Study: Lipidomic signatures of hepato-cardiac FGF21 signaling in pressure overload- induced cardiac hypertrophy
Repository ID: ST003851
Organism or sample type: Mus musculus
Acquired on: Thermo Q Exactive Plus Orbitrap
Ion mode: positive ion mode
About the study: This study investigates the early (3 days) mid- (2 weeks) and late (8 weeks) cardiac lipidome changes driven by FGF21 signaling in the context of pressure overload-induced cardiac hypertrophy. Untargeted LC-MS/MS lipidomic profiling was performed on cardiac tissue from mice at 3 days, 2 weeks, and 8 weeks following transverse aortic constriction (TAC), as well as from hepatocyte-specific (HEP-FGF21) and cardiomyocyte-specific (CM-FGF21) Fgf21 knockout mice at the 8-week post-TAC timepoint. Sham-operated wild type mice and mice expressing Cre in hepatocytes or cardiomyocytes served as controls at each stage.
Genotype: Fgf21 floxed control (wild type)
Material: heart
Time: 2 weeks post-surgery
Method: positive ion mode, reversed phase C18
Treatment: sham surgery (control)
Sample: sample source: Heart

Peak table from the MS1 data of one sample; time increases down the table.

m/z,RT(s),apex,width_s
1084.760,674,7.4e4,11
888.647,675,6.0e5,13
863.616,675,5.1e5,13
804.626,675,1.7e5,22
890.653,675,9.4e4,15
782.568,676,1.9e6,13
184.073,676,1.1e6,13
684.203,676,8.5e5,10
723.176,676,7.8e4,18
790.573,676,5.4e5,19
783.624,676,4.8e5,19
801.559,676,3.4e5,22
817.691,676,2.1e5,12
486.406,676,1.2e5,9
804.551,676,1.1e5,16
576.571,677,1.8e5,16
195.122,677,1.5e5,10
879.694,677,8.0e4,13
637.555,678,7.2e4,11
800.556,679,7.5e5,24
797.593,679,3.5e5,17
884.613,679,2.7e5,22
918.686,679,1.3e5,10
710.572,679,1.2e5,12
788.095,679,8.9e4,12
782.119,679,8.4e4,13
804.590,680,1.5e5,16
849.604,680,7.1e4,19
830.674,681,2.9e5,18
822.538,681,7.5e4,24
866.596,682,7.5e4,15
794.602,684,6.1e5,21
724.609,685,1.3e5,16
721.507,685,9.1e4,65
798.636,686,4.5e5,20
164.143,687,4.3e5,268
704.559,687,3.3e5,17
806.636,687,1.0e5,22
820.653,688,8.0e5,19
634.541,689,4.5e5,12
870.564,689,7.5e4,13
195.122,690,1.6e5,8
639.496,690,1.3e5,9
852.569,690,9.6e4,13
869.559,691,1.6e5,14
662.572,691,9.2e4,15
820.585,692,2.7e5,22
866.654,694,9.2e4,16
691.527,694,8.4e4,9
714.603,695,7.7e4,9
865.651,696,2.8e5,17
768.577,696,1.2e5,10
786.585,697,1.6e5,11
688.588,698,1.7e5,11
195.122,698,1.5e5,6
677.465,698,9.5e4,16
195.138,698,7.3e4,20
750.541,699,7.9e5,13
665.511,699,2.4e5,12
681.485,699,1.2e5,18
772.523,699,1.2e5,15
702.603,699,1.1e5,9
1490.151,699,7.6e4,12
834.653,700,3.2e5,15
829.679,700,9.9e4,13
660.556,701,1.4e6,12
815.661,701,1.2e5,11
1456.108,701,1.0e5,8
156.138,701,1.0e5,346
643.529,701,8.1e4,11
587.539,701,7.5e4,13
787.588,701,7.1e4,19
760.587,702,4.1e5,57
846.652,703,2.0e5,19
858.095,703,1.5e5,13
914.662,703,7.2e4,12
833.650,703,6.5e5,16
850.631,704,5.3e5,17
758.570,704,4.9e5,19
742.611,704,2.5e5,20
195.122,704,1.4e5,4
758.606,704,9.9e4,21
921.725,705,1.3e5,22
786.641,707,9.7e5,11
184.073,707,8.5e5,15
847.655,707,9.8e4,11
823.607,707,7.6e4,14
783.603,707,7.0e4,11
572.400,708,1.7e5,13
743.614,708,1.1e5,16
856.641,708,1.1e5,18
832.653,709,2.6e5,20
826.631,709,1.5e5,16
891.538,709,8.6e4,24
807.633,709,9.9e5,17
826.571,709,4.6e5,27
550.628,709,3.4e5,16
802.570,709,2.1e5,18
811.098,709,1.4e5,19
790.574,710,8.2e5,15
195.122,710,1.5e5,6
879.588,711,7.4e4,36
734.606,712,2.6e5,21
1376.141,714,1.4e5,12
812.555,714,1.0e5,15
676.551,714,8.5e4,11
878.585,715,1.5e5,35
895.576,716,2.0e5,32
564.384,716,1.2e5,12
1127.260,716,7.6e4,13
653.656,717,6.3e5,10
667.671,717,5.4e5,10
625.624,717,2.6e5,10
639.640,717,1.1e5,11
604.506,717,1.0e5,9
588.532,718,1.1e6,11
624.604,718,7.2e5,10
610.588,718,6.2e5,10
818.566,718,2.2e5,13
751.843,718,1.3e5,17
1154.076,718,9.7e4,5
846.600,718,9.2e4,12
868.557,718,8.1e4,37
686.572,719,9.7e5,12
770.571,719,1.7e5,13
714.603,719,1.6e5,11
195.122,719,1.5e5,4
691.527,719,2.5e5,11
896.579,719,1.1e5,30
564.635,719,9.8e4,18
1127.761,719,9.6e4,14
564.134,719,8.3e4,16
728.618,719,8.3e4,11
842.567,720,2.6e5,13
752.177,720,1.9e5,16
808.584,721,9.2e4,20
752.511,723,1.6e5,14
838.632,728,1.0e6,19
631.470,728,6.1e5,10
638.572,728,3.1e5,10
313.273,728,3.0e5,13
337.273,728,2.1e5,11
575.504,728,1.8e5,10
677.467,728,7.4e4,17
652.588,730,1.7e5,10
694.635,730,1.2e5,12
352.232,730,1.1e5,94
860.614,731,8.4e4,18
752.557,734,5.1e5,17
804.590,734,2.1e5,16
774.540,734,1.3e5,16
672.556,734,9.0e4,11
720.555,735,1.6e6,13
742.536,735,2.3e5,14
864.648,736,3.7e5,23
872.685,736,8.6e4,11
195.123,737,1.5e5,17
195.138,739,7.2e4,71
195.123,743,1.4e5,6
778.575,744,1.5e6,15
800.557,744,2.3e5,15
657.485,746,8.1e5,13
664.587,746,7.4e5,11
678.603,746,4.1e5,12
619.530,746,2.7e5,10
720.650,746,2.4e5,13
364.232,746,1.4e5,190
792.590,746,1.2e5,19
663.566,746,1.1e5,11
706.635,746,1.0e5,12
1260.034,746,9.6e4,9
692.619,746,7.5e4,12
178.122,747,2.2e5,177
726.489,747,8.2e4,10
778.616,748,3.7e5,10
756.635,748,3.4e5,11
337.273,748,2.9e5,11
339.289,748,2.7e5,12
601.519,748,2.6e5,11
1233.071,748,2.5e5,9
630.522,748,1.7e5,11
195.123,748,1.6e5,10
1206.108,748,1.5e5,8
738.624,748,1.0e5,10
709.499,748,8.5e4,10
679.671,749,1.1e6,11
693.687,749,8.0e5,12
651.640,749,3.0e5,12
755.578,749,2.2e5,16
665.655,749,1.5e5,11
707.666,749,1.0e5,10
650.619,750,1.2e6,12
702.567,750,8.4e4,10
795.635,750,8.2e4,18
636.604,751,8.3e5,13
809.589,751,1.3e5,18
754.575,752,4.4e5,16
618.582,753,1.0e5,13
808.586,753,2.4e5,18
761.654,754,6.8e5,18
